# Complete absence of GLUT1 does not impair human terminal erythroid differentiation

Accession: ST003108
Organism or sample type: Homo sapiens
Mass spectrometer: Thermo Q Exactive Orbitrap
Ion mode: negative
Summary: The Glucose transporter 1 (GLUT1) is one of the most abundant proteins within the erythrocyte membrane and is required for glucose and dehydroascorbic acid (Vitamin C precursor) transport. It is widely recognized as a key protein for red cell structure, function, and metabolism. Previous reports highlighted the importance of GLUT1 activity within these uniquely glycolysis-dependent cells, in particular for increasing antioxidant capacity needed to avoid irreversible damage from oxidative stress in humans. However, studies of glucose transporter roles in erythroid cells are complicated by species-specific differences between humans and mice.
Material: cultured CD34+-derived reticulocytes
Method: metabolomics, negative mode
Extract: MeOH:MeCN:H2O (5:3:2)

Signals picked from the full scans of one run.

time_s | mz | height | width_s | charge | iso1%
162 | 118.8982 | 1.2e4 | 9 | - | -
162 | 846.6231 | 1.1e4 | 23 | - | -
162 | 581.3569 | 1.1e4 | 18 | - | -
162 | 136.0390 | 1.0e4 | 5 | - | -
162 | 171.0652 | 9.9e3 | 2 | - | -
162 | 166.0134 | 9.7e3 | 19 | - | -
162 | 154.9643 | 8.8e3 | 4 | - | -
162 | 596.1211 | 8.7e3 | 6 | - | -
162 | 145.0857 | 8.6e3 | 15 | - | -
162 | 257.1392 | 7.8e3 | 4 | - | -
162 | 243.1598 | 6.5e3 | 4 | - | -
163 | 215.0507 | 4.6e4 | 82 | - | -
163 | 337.3114 | 1.6e4 | 3 | - | -
163 | 198.0633 | 1.4e4 | 24 | - | -
163 | 473.2199 | 1.3e4 | 19 | - | -
163 | 481.3020 | 1.3e4 | 38 | - | -
163 | 367.2436 | 9.9e3 | 18 | - | -
163 | 159.9412 | 8.5e3 | 6 | - | -
163 | 240.0765 | 8.1e3 | 8 | - | -
163 | 119.9455 | 6.6e3 | 2 | - | -
163 | 172.1049 | 5.5e3 | 2 | - | -
163 | 786.6722 | 2.0e4 | 17 | - | -
163 | 431.3171 | 1.1e4 | 2 | - | -
163 | 288.0724 | 1.0e4 | 6 | - | -
163 | 159.0287 | 1.0e4 | 17 | - | -
163 | 138.8945 | 8.7e3 | 4 | - | -
163 | 221.0813 | 8.7e3 | 9 | - | -
163 | 313.1651 | 8.4e3 | 5 | - | -
163 | 133.9903 | 7.9e3 | 3 | - | -
163 | 773.6333 | 7.0e3 | 3 | - | -
163 | 586.5308 | 6.9e3 | 3 | - | -
164 | 571.5124 | 4.8e4 | 2 | 1 | 47
164 | 478.2936 | 3.2e4 | 7 | - | -
164 | 452.2936 | 1.1e4 | 30 | - | -
164 | 851.5629 | 9.2e3 | 8 | - | -
164 | 772.5285 | 3.7e4 | 13 | - | -
164 | 779.5786 | 3.6e4 | 17 | - | -
164 | 393.3007 | 2.0e4 | 3 | - | -
164 | 736.5273 | 1.4e4 | 18 | - | -
164 | 116.0338 | 1.3e4 | 27 | - | -
